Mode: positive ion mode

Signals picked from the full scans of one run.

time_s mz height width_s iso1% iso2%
556 243.097 1.4e5 12 - -
557 394.078 4.4e5 25 - -
557 399.033 1.4e5 9 - -
557 98.024 1.2e5 10 - -
559 159.040 3.4e5 9 - -
559 492.114 3.0e5 10 - -
559 113.023 2.6e5 10 - -
559 245.065 2.3e5 20 - -
559 554.115 1.7e5 16 - -
559 296.097 1.4e5 22 - -
559 197.056 1.1e5 17 - -
559 391.048 1.1e5 13 - -
559 70.029 1.1e5 9 - -
559 161.056 9.3e4 10 - -
559 412.089 9.2e4 16 - -
560 435.020 4.9e5 19 29 -
560 176.067 4.6e5 13 - -
560 278.087 2.8e5 17 - -
560 552.075 2.5e5 22 - -
560 231.097 2.4e5 22 - -
560 483.109 1.9e5 10 - -
560 323.145 1.8e5 13 - -
560 370.097 1.7e5 16 - -
560 230.027 1.6e5 15 - -
560 351.056 1.3e5 16 - -
560 536.166 1.2e5 20 - -
560 158.045 1.0e5 16 - -
560 333.086 8.8e4 10 - -
560 395.094 7.6e4 12 - -
562 157.061 4.4e5 13 - -
562 473.120 3.3e5 13 - -
562 215.066 2.8e5 15 - -
562 266.087 2.3e5 15 - -
562 413.038 2.1e5 19 - -
562 115.050 2.0e5 86 - -
562 417.069 2.0e5 23 - -
562 214.032 1.4e5 9 - -
562 393.082 1.3e5 15 - -
562 248.076 1.1e5 17 - -
562 189.051 1.1e5 13 - -
562 306.081 9.1e4 12 - -
562 349.117 8.3e4 15 - -
563 232.043 4.6e5 20 - -
563 364.056 3.2e5 17 37 -
563 173.056 3.0e5 16 - -
563 567.054 3.0e5 19 - -
563 395.027 2.5e5 17 - -
563 461.016 2.4e5 13 - -
563 171.040 2.3e5 17 - -
563 156.029 2.2e5 22 - -
563 398.016 2.0e5 17 - -
563 276.071 1.8e5 16 - -
563 276.040 1.4e5 12 - -
563 570.075 1.3e5 12 - -
563 267.119 1.1e5 13 - -
563 575.031 1.1e5 12 - -
563 253.058 1.0e5 9 - -
563 119.045 9.9e4 13 - -
563 117.038 9.9e4 7 - -
563 389.011 9.2e4 13 - -
563 218.996 8.1e4 9 - -
563 257.076 7.6e4 7 - -
565 430.064 4.7e5 19 - -
565 159.029 3.7e5 15 - -
565 742.093 3.2e5 16 - -
565 218.066 2.9e5 15 - -
565 376.039 2.5e5 12 - -
565 426.105 2.4e5 19 - -
565 368.049 2.2e5 10 59 -
565 295.113 2.1e5 22 - -
565 738.133 1.9e5 15 - -
565 176.056 1.6e5 19 - -
565 143.045 1.4e5 17 - -
565 418.064 1.4e5 13 - -
565 190.082 1.4e5 22 - -
565 111.008 1.3e5 16 - -
565 207.061 1.2e5 13 - -
565 593.042 1.1e5 13 - -
565 254.074 1.1e5 12 - -
565 566.061 1.1e5 9 - -
565 408.094 1.0e5 6 - -
565 293.084 1.0e5 7 - -
565 292.113 1.0e5 25 - -
565 379.102 9.6e4 7 - -
565 170.045 7.8e4 9 - -
565 115.039 7.3e4 15 - -
565 167.045 5.3e4 9 - -
566 380.099 4.1e5 12 - -
566 86.060 3.9e5 15 - -
566 87.044 3.8e5 13 - -
566 372.044 3.2e5 19 - -
566 228.090 3.2e5 19 - -
566 101.060 2.8e5 13 - -
566 206.066 2.7e5 25 - -
566 385.054 2.7e5 12 - -
566 85.028 2.5e5 23 - -
566 217.082 2.4e5 15 - -
566 272.043 2.1e5 19 - -
566 208.045 1.7e5 16 - -
566 588.086 1.7e5 16 - -
